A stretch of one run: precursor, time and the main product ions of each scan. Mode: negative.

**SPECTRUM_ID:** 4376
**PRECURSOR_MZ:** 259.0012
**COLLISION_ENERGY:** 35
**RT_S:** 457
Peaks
58.9588/13
61.9880/18
73.0912/7
92.9533/9
102.9485/100
146.9383/73
154.9924/82
163.9599/7
174.9986/48
191.9462/9
208.2005/7
213.1245/9
214.1181/7
221.8412/7
//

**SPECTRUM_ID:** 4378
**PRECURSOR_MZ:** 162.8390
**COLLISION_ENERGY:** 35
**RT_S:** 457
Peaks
61.9880/25
74.0007/24
92.9949/19
118.9920/51
121.8661/21
135.0607/22
162.8386/100
//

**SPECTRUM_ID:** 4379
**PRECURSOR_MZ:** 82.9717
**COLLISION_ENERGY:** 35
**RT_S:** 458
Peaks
53.7907/91
56.4116/87
58.8593/100
60.8591/90
61.1382/89
61.3052/80
70.2830/74
76.0884/77
//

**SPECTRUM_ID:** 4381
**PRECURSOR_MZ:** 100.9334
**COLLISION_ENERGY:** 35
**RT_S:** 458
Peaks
60.8797/98
61.3351/86
67.8780/81
74.4835/80
86.4970/100
97.5929/85
//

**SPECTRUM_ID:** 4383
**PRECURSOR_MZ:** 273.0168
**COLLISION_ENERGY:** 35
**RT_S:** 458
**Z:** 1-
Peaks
61.9353/43
61.9879/79
128.9954/47
158.9506/54
169.0077/100
188.9987/39
//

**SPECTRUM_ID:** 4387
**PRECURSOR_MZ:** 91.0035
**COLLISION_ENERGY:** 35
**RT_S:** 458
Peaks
55.6424/91
57.3015/94
60.5601/86
64.4140/88
65.3913/97
68.0707/90
69.5668/100
//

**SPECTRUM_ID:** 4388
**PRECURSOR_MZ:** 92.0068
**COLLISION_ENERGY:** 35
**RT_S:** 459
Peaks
51.4800/68
53.4376/100
53.4390/73
53.5791/80
55.8209/78
55.8611/70
58.2224/64
61.4473/85
61.6724/80
67.2932/69
74.3935/68
76.0176/67
78.4607/70
//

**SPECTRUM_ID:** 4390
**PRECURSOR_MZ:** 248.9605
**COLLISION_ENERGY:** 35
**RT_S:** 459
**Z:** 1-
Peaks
92.9195/25
112.9853/100
115.9029/6
117.0881/7
136.9096/14
201.2220/6
246.2919/6
//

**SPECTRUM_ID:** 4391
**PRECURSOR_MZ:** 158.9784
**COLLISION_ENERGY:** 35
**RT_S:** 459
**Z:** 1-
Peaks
63.9513/7
68.9954/17
102.9883/100
130.9834/63
//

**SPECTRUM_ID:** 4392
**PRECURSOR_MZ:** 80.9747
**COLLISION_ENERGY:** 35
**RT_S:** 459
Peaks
70.5652/100
74.4086/92
//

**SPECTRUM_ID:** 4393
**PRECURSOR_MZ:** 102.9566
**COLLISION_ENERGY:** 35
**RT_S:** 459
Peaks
50.3030/75
65.4144/76
74.0061/100
82.3499/86
87.4171/86
99.5979/82
//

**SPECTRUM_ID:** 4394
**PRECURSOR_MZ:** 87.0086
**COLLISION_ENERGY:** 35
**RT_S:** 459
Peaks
51.0279/85
53.2958/100
54.4604/87
55.4132/79
57.1121/89
61.5555/85
62.5679/75
65.5387/85
66.9653/75
71.9499/94
//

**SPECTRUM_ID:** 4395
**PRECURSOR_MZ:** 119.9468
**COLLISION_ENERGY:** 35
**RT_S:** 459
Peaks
52.5323/7
55.7185/6
61.9881/100
64.5335/6
77.9189/6
83.3979/6
92.5103/7
92.9425/6
99.5881/6
106.6801/7
109.7575/6
//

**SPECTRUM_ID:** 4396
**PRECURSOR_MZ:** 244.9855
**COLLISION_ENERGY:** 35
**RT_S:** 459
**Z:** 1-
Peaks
50.0176/5
51.0082/5
51.9392/6
61.9878/11
68.9955/13
74.8788/6
75.9672/7
180.9891/100
182.8209/7
183.8560/6
//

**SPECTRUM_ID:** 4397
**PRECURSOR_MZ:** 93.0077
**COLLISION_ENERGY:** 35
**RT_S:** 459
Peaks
61.3867/100
66.0479/93
77.2974/92
//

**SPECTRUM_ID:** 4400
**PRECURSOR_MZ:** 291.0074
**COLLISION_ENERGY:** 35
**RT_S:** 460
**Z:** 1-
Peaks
61.9881/30
90.0641/14
98.0801/12
116.9953/56
166.9923/63
186.9987/100
207.0047/37
//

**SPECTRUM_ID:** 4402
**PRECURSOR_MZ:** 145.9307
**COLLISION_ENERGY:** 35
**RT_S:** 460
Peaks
54.2154/33
58.9951/30
59.8416/33
61.9879/100
83.9673/32
89.6987/36
111.2270/33
119.6232/33
//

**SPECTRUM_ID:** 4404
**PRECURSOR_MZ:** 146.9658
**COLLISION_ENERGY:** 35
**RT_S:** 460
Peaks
61.9881/100
//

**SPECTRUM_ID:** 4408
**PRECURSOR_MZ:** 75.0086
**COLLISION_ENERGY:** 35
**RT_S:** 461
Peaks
55.9762/20
56.0807/19
65.0181/19
75.0084/100
//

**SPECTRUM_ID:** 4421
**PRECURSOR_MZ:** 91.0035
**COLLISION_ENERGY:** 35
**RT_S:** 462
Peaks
52.0087/70
53.2128/100
57.5472/87
64.9936/78
69.3487/82
//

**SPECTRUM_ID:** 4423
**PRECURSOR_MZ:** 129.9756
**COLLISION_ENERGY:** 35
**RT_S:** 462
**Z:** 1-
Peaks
61.9881/100
//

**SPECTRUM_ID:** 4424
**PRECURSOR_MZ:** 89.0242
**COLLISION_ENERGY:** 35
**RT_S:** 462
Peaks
50.9863/13
60.3062/12
62.3465/14
70.7287/15
89.0241/100
//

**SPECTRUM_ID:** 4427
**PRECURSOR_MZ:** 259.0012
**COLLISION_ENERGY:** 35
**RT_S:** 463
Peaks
55.0213/6
57.0841/6
58.9585/23
61.9880/16
102.9485/100
116.9529/8
132.9903/8
146.9383/67
147.8595/7
154.9923/80
174.9984/46
195.0048/7
221.8415/10
//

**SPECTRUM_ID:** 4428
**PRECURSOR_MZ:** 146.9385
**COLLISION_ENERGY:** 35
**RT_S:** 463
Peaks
61.9881/100
//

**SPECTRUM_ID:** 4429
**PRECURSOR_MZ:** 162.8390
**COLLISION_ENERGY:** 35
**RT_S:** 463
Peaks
50.0162/23
51.9991/34
52.9233/25
61.9880/52
118.9922/52
162.8385/100
//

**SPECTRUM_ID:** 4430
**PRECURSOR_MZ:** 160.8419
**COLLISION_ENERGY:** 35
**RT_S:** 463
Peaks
104.9859/23
121.8630/19
132.9809/30
160.8418/100
//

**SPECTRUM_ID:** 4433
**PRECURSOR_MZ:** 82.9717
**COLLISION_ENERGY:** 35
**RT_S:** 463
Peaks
53.8599/89
56.4437/80
65.1783/100
67.8286/82
71.1188/85
76.1311/92
//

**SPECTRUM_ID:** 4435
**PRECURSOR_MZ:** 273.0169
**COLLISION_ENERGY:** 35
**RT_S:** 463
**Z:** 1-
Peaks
61.9881/79
122.9242/37
128.9952/49
134.1240/34
149.0021/43
169.0077/100
//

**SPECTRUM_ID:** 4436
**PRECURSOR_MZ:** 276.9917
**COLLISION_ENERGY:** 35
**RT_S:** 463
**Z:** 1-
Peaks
61.9880/13
100.1177/8
102.1322/6
129.0389/7
140.8930/8
149.9997/10
161.1825/7
172.1683/7
192.9890/100
//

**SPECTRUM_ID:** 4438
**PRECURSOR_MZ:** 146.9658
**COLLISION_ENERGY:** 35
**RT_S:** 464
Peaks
61.9881/100
//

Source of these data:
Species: Vibrio cholerae
Mass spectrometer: Thermo Fusion Orbitrap
Genotype: wild type
Material: bacterial cells
Strain: N16961 background
Method: rp neg
Run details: sample source: Bacterial origin
Study: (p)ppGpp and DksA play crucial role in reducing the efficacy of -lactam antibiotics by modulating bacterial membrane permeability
